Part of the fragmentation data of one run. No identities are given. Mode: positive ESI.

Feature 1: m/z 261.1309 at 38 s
120.061 / 3%
136.885 / 3%
145.101 / 5%
147.051 / 3%
152.842 / 3%
173.028 / 6%
190.989 / 14%
191.074 / 5%
192.986 / 12%
201.061 / 3%
201.092 / 5%
201.126 / 8%
215.106 / 7%
215.143 / 6%
217.090 / 7%
219.935 / 3%
227.934 / 5%
228.017 / 3%
232.965 / 4%
233.121 / 3%
237.901 / 5%
242.950 / 5%
243.138 / 6%
248.978 / 8%
250.978 / 11%
258.963 / 23%
261.131 / 100%

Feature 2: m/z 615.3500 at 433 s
614.343 / 12%
615.346 / 100%

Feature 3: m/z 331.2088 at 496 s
229.183 / 1%
331.209 / 100%

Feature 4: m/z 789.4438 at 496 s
789.444 / 100%

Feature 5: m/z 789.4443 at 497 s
789.444 / 100%

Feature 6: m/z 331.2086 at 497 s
229.183 / 1%
331.209 / 100%

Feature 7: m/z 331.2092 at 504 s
229.183 / 1%
331.210 / 100%

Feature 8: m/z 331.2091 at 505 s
229.183 / 1%
331.209 / 100%

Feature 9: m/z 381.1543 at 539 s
119.085 / 8%
121.064 / 8%
135.080 / 9%
165.091 / 8%
187.076 / 10%
189.090 / 8%
193.049 / 8%
201.090 / 10%
203.106 / 8%
205.085 / 8%
215.106 / 12%
229.085 / 8%
233.116 / 9%
243.101 / 13%
247.133 / 10%
257.117 / 11%
261.109 / 14%
271.097 / 10%
271.133 / 8%
275.128 / 10%
285.114 / 7%
289.115 / 9%
303.121 / 13%
321.140 / 9%
345.051 / 11%
349.144 / 17%
363.142 / 8%
381.151 / 100%

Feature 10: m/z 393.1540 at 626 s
149.024 / 11%
163.075 / 8%
189.090 / 8%
193.050 / 20%
213.091 / 8%
215.106 / 8%
227.105 / 9%
227.125 / 8%
227.142 / 8%
231.102 / 11%
231.138 / 7%
241.086 / 11%
241.122 / 11%
245.117 / 8%
255.101 / 14%
255.137 / 11%
259.096 / 8%
259.133 / 9%
269.117 / 10%
273.110 / 13%
283.096 / 8%
287.127 / 19%
301.142 / 8%
315.122 / 11%
329.175 / 8%
333.133 / 8%
361.129 / 9%
393.151 / 100%

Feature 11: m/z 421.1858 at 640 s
88.039 / 17%
107.085 / 16%
121.101 / 19%
149.096 / 22%
159.080 / 16%
167.070 / 16%
177.090 / 18%
179.070 / 17%
223.111 / 16%
227.107 / 16%
229.085 / 17%
231.101 / 16%
241.123 / 17%
255.102 / 27%
255.137 / 17%
269.117 / 25%
283.096 / 17%
283.133 / 31%
297.148 / 17%
301.106 / 18%
311.091 / 17%
315.160 / 20%
329.140 / 17%
343.154 / 24%
349.090 / 40%
389.207 / 19%
403.174 / 17%
421.189 / 100%

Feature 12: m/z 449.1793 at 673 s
123.080 / 9%
135.079 / 10%
163.075 / 10%
185.096 / 9%
187.074 / 9%
187.110 / 9%
205.085 / 8%
211.110 / 9%
237.127 / 9%
255.100 / 10%
255.137 / 11%
269.115 / 11%
271.132 / 9%
297.111 / 11%
311.126 / 10%
329.139 / 9%
343.151 / 9%
357.135 / 8%
371.148 / 8%
375.143 / 9%
389.157 / 10%
405.186 / 10%
431.165 / 10%
449.176 / 100%

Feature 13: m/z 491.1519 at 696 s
121.064 / 5%
129.052 / 6%
133.100 / 4%
135.080 / 7%
167.070 / 4%
179.106 / 4%
191.105 / 4%
211.112 / 4%
227.052 / 53%
265.121 / 4%
277.068 / 37%
325.124 / 10%
375.069 / 100%
375.139 / 8%
393.155 / 14%

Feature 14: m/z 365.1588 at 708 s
147.080 / 15%
161.096 / 11%
171.116 / 12%
185.096 / 15%
187.111 / 12%
190.098 / 15%
199.111 / 18%
201.091 / 13%
203.107 / 12%
213.091 / 15%
215.105 / 11%
217.085 / 12%
217.122 / 13%
227.107 / 19%
231.101 / 17%
231.137 / 13%
241.122 / 12%
245.080 / 12%
245.116 / 24%
255.102 / 15%
259.133 / 21%
269.117 / 15%
273.112 / 16%
273.149 / 16%
287.127 / 17%
305.137 / 18%
333.131 / 14%
365.156 / 100%

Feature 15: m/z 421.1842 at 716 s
69.070 / 7%
107.085 / 5%
135.080 / 4%
149.023 / 39%
157.101 / 4%
173.096 / 4%
181.084 / 5%
185.095 / 5%
193.049 / 100%
203.106 / 4%
207.065 / 5%
215.106 / 4%
217.085 / 9%
225.128 / 5%
227.106 / 4%
229.121 / 6%
245.116 / 5%
251.105 / 5%
269.117 / 6%
283.132 / 9%
301.142 / 5%
305.098 / 9%
315.159 / 4%
329.139 / 7%
343.155 / 8%
361.166 / 5%
389.161 / 5%
421.186 / 78%

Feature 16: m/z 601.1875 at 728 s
56.932 / 4%
58.047 / 4%
61.045 / 5%
61.956 / 4%
62.037 / 5%
93.092 / 5%
165.090 / 5%
186.128 / 5%
193.048 / 19%
232.888 / 5%
235.876 / 6%
239.142 / 5%
248.214 / 6%
251.091 / 6%
279.304 / 6%
321.215 / 5%
347.108 / 6%
477.217 / 5%
483.140 / 6%
513.135 / 12%
601.184 / 100%

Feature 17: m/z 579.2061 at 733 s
120.046 / 3%
129.052 / 10%
133.028 / 2%
149.023 / 31%
175.038 / 3%
193.050 / 23%
219.065 / 3%
227.053 / 100%
228.057 / 7%
255.086 / 6%
277.067 / 4%
281.102 / 72%
325.126 / 24%
326.129 / 3%
341.065 / 15%
359.076 / 10%
375.141 / 22%
376.144 / 3%
385.092 / 32%
393.152 / 2%
429.118 / 31%
452.174 / 2%
463.121 / 41%
464.123 / 4%
473.143 / 15%
491.152 / 4%
579.204 / 39%

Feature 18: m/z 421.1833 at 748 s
119.085 / 3%
149.023 / 15%
173.095 / 3%
193.050 / 23%
203.107 / 2%
207.066 / 4%
217.086 / 9%
261.109 / 4%
269.118 / 4%
283.133 / 3%
301.143 / 3%
305.064 / 28%
305.100 / 67%
306.103 / 8%
311.129 / 3%
329.139 / 3%
361.166 / 3%
421.188 / 100%

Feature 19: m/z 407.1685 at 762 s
121.064 / 8%
133.100 / 6%
157.100 / 7%
159.079 / 7%
163.074 / 7%
171.116 / 7%
173.095 / 6%
175.074 / 7%
181.084 / 6%
186.220 / 6%
201.089 / 5%
207.064 / 6%
217.121 / 6%
219.099 / 12%
225.125 / 7%
227.105 / 9%
229.121 / 8%
241.121 / 6%
245.115 / 7%
255.136 / 6%
259.131 / 7%
269.116 / 9%
269.152 / 8%
287.126 / 9%
315.121 / 7%
333.131 / 6%
375.139 / 9%
407.167 / 100%

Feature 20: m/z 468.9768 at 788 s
169.013 / 27%
170.016 / 2%
174.067 / 62%
175.075 / 19%
176.079 / 2%
186.016 / 11%
187.022 / 1%
208.036 / 2%
209.044 / 2%
296.067 / 1%
300.971 / 4%
324.062 / 3%
325.068 / 2%
326.951 / 5%
327.049 / 2%
341.066 / 2%
342.072 / 2%
468.977 / 100%

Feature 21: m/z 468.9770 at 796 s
169.013 / 25%
170.017 / 2%
174.067 / 59%
175.075 / 19%
176.079 / 2%
186.016 / 10%
187.023 / 2%
208.037 / 1%
209.044 / 2%
300.972 / 4%
324.063 / 3%
325.069 / 1%
326.951 / 5%
327.049 / 2%
341.065 / 2%
342.073 / 3%
468.978 / 100%

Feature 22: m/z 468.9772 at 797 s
146.073 / 2%
169.013 / 26%
174.067 / 50%
175.075 / 13%
186.016 / 10%
208.035 / 1%
209.044 / 1%
296.066 / 1%
300.972 / 5%
301.974 / 1%
313.070 / 1%
324.063 / 3%
326.951 / 6%
327.050 / 2%
341.064 / 2%
342.072 / 2%
468.977 / 100%

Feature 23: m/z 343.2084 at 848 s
158.096 / 1%
240.232 / 1%
255.137 / 1%
263.154 / 1%
265.158 / 1%
269.154 / 1%
283.134 / 1%
283.168 / 1%
287.153 / 1%
313.170 / 14%
327.185 / 11%
328.193 / 10%
341.199 / 1%
343.211 / 100%

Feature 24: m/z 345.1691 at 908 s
121.064 / 22%
147.079 / 21%
161.095 / 23%
183.116 / 26%
197.132 / 21%
211.110 / 40%
225.089 / 24%
225.126 / 37%
229.121 / 30%
239.142 / 30%
243.137 / 35%
253.121 / 32%
257.115 / 31%
257.152 / 28%
259.132 / 22%
267.136 / 35%
271.094 / 21%
271.131 / 32%
271.169 / 38%
281.153 / 21%
285.111 / 39%
285.147 / 60%
285.183 / 32%
287.126 / 26%
299.163 / 21%
313.142 / 26%
327.158 / 26%
345.171 / 100%

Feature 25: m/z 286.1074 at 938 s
258.076 / 10%
268.097 / 49%
271.111 / 10%
286.103 / 100%

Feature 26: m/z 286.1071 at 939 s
258.076 / 7%
268.097 / 49%
271.111 / 7%
286.103 / 100%

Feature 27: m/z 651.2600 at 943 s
309.091 / 3%
336.120 / 71%
337.124 / 100%
338.126 / 69%

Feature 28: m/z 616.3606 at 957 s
98.096 / 5%
149.022 / 4%
464.347 / 7%
482.362 / 100%
500.372 / 94%
518.381 / 25%
578.421 / 4%
580.333 / 6%

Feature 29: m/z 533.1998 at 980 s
67.101 / 5%
67.907 / 4%
88.983 / 4%
93.036 / 4%
109.065 / 5%
111.983 / 8%
123.080 / 5%
139.000 / 9%
149.023 / 26%
157.083 / 5%
163.039 / 100%
163.074 / 5%
189.054 / 18%
193.050 / 27%
193.084 / 6%
197.094 / 8%
207.064 / 12%
209.116 / 5%
221.081 / 28%
255.084 / 59%
295.117 / 18%
314.149 / 5%
319.114 / 15%
386.791 / 5%
417.119 / 22%
439.671 / 5%
533.201 / 33%

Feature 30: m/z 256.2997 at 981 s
60.081 / 1%
160.030 / 1%
184.031 / 1%
188.026 / 1%
196.031 / 1%
208.031 / 1%
212.025 / 1%
220.029 / 1%
226.041 / 1%
233.036 / 1%
236.026 / 1%
240.021 / 1%
241.102 / 1%
256.300 / 100%

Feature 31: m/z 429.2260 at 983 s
95.085 / 44%
109.065 / 48%
109.101 / 54%
119.086 / 49%
133.101 / 43%
135.117 / 29%
149.023 / 36%
149.096 / 53%
151.076 / 29%
157.101 / 57%
159.117 / 45%
161.096 / 44%
163.076 / 29%
171.117 / 41%
175.076 / 47%
187.112 / 29%
211.112 / 42%
213.128 / 41%
225.128 / 39%
227.143 / 58%
269.152 / 42%
295.169 / 50%
323.163 / 46%
337.104 / 29%
355.156 / 29%
369.206 / 51%
397.163 / 39%
429.228 / 100%

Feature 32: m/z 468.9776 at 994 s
69.069 / 3%
95.085 / 2%
133.101 / 2%
149.023 / 17%
167.033 / 3%
169.013 / 25%
174.067 / 54%
175.075 / 13%
180.101 / 2%
186.015 / 9%
187.111 / 2%
189.091 / 2%
199.074 / 2%
208.036 / 2%
209.043 / 2%
217.085 / 2%
235.096 / 4%
259.113 / 3%
296.065 / 2%
300.972 / 5%
324.061 / 3%
326.950 / 6%
327.048 / 2%
341.062 / 1%
468.977 / 100%

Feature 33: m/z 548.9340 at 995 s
169.013 / 10%
174.068 / 17%
175.075 / 8%
186.015 / 13%
299.964 / 28%
300.971 / 16%
341.065 / 2%
468.977 / 100%

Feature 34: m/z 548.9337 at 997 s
169.013 / 9%
174.067 / 21%
175.075 / 8%
186.015 / 12%
299.964 / 32%
300.972 / 18%
341.063 / 3%
468.977 / 100%

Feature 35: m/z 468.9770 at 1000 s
121.101 / 1%
149.023 / 2%
161.059 / 1%
169.013 / 22%
174.067 / 48%
175.075 / 14%
186.016 / 9%
187.023 / 1%
208.036 / 1%
209.044 / 1%
233.044 / 1%
296.067 / 1%
300.973 / 4%
324.063 / 3%
325.071 / 2%
326.951 / 5%
327.050 / 2%
341.064 / 3%
342.072 / 2%
468.977 / 100%

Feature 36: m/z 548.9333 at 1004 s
169.013 / 9%
174.067 / 19%
175.075 / 7%
186.016 / 11%
299.964 / 29%
300.972 / 18%
342.072 / 2%
467.968 / 2%
468.977 / 100%

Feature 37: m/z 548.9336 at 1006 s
107.086 / 2%
169.013 / 10%
174.067 / 19%
175.075 / 9%
186.016 / 8%
189.090 / 2%
203.046 / 2%
299.964 / 33%
300.972 / 19%
326.951 / 3%
341.067 / 2%
342.072 / 3%
467.965 / 3%
468.977 / 100%

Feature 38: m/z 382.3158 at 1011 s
94.031 / 11%
103.075 / 100%
203.771 / 17%
275.913 / 11%
280.214 / 11%
308.132 / 11%
342.761 / 18%

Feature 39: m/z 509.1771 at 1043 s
133.101 / 5%
149.024 / 4%
184.073 / 9%
189.054 / 5%
203.106 / 5%
298.341 / 5%
503.999 / 5%
509.176 / 100%

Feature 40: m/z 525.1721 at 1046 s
133.101 / 5%
145.101 / 6%
163.038 / 11%
249.111 / 9%
525.171 / 100%

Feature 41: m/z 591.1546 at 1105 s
97.025 / 2%
139.073 / 9%
155.068 / 8%
197.115 / 5%
213.110 / 11%
271.150 / 3%
313.199 / 5%
329.193 / 8%
371.240 / 27%
387.233 / 5%
407.215 / 4%
427.266 / 6%
429.282 / 100%
463.241 / 3%
499.155 / 8%
591.155 / 13%

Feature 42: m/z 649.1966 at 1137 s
139.073 / 12%
147.079 / 3%
155.068 / 7%
197.114 / 2%
213.108 / 5%
255.154 / 4%
271.151 / 10%
329.191 / 4%
371.241 / 6%
387.232 / 6%
429.281 / 19%
445.274 / 4%
465.259 / 7%
485.306 / 7%
487.324 / 100%
508.069 / 2%
557.191 / 5%
649.190 / 11%

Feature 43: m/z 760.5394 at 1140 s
59.049 / 5%
73.065 / 100%
87.044 / 16%
145.086 / 83%

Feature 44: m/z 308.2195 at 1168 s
307.053 / 4%
307.168 / 2%
307.207 / 5%
308.057 / 30%
308.116 / 15%
308.150 / 4%
308.220 / 100%

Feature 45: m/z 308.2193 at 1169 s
307.055 / 8%
307.227 / 3%
308.057 / 41%
308.116 / 21%
308.152 / 11%
308.220 / 100%

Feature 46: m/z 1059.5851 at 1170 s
75.895 / 6%
105.942 / 6%
160.049 / 7%
161.965 / 7%
162.997 / 6%
178.130 / 6%
227.986 / 6%
279.119 / 40%
293.133 / 7%
307.274 / 6%
335.145 / 7%
345.160 / 7%
387.215 / 10%
407.201 / 13%
419.238 / 18%
430.350 / 7%
435.532 / 7%
436.664 / 6%
447.367 / 6%
556.002 / 6%
619.272 / 6%
631.343 / 12%
663.336 / 16%
704.197 / 7%
789.437 / 7%
803.454 / 20%
1027.544 / 14%
1059.583 / 100%

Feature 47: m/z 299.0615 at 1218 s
68.099 / 49%
68.984 / 44%
104.057 / 47%
105.003 / 44%
143.006 / 50%
144.882 / 44%
149.947 / 45%
169.100 / 49%
181.876 / 52%
197.130 / 73%
211.111 / 53%
211.146 / 72%
225.125 / 48%
239.105 / 96%
239.142 / 100%
239.178 / 87%
285.025 / 69%
287.996 / 74%

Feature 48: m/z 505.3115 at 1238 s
74.966 / 6%
101.943 / 6%
107.085 / 7%
115.020 / 7%
118.929 / 7%
123.117 / 7%
143.136 / 7%
149.095 / 7%
149.132 / 7%
160.127 / 7%
167.074 / 6%
187.111 / 9%
190.887 / 7%
213.086 / 7%
215.234 / 6%
222.874 / 6%
223.080 / 6%
256.952 / 6%
267.189 / 7%
329.142 / 7%
367.290 / 7%
406.301 / 6%
421.856 / 7%
434.048 / 7%
457.284 / 8%
505.316 / 100%

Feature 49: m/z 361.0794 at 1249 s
55.023 / 35%
66.910 / 33%
68.932 / 34%
81.093 / 36%
84.945 / 35%
93.069 / 45%
102.987 / 38%
105.136 / 37%
117.054 / 39%
126.903 / 37%
133.101 / 40%
177.864 / 37%
188.065 / 44%
200.764 / 65%
217.159 / 42%
264.150 / 68%
277.158 / 40%
279.921 / 56%
315.071 / 42%
332.716 / 42%
346.056 / 100%
356.121 / 61%

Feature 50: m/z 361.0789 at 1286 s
52.018 / 1%
60.963 / 1%
62.962 / 1%
78.090 / 1%
102.079 / 1%
116.052 / 3%
116.982 / 1%
135.115 / 1%
145.052 / 1%
177.229 / 1%
193.246 / 1%
207.116 / 2%
215.985 / 1%
223.111 / 2%
264.148 / 2%
279.130 / 1%
311.833 / 1%
343.068 / 1%
343.861 / 1%
346.055 / 3%
350.960 / 1%
361.074 / 100%

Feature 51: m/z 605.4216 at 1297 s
61.915 / 3%
157.976 / 3%
163.110 / 3%
171.200 / 3%
237.871 / 3%
239.142 / 2%
338.263 / 3%
391.110 / 3%
439.343 / 3%
459.917 / 3%
465.981 / 3%
499.939 / 3%
545.252 / 19%
570.037 / 3%
573.252 / 5%
577.182 / 3%
605.423 / 100%

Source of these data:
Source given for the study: environmental samples
MS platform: Q Exactive
Preparation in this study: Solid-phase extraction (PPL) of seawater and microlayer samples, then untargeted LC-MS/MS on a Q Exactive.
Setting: seaspray mesocosm
Extract: solid-phase extraction (PPL)
Material: dissolved organic matter
Project: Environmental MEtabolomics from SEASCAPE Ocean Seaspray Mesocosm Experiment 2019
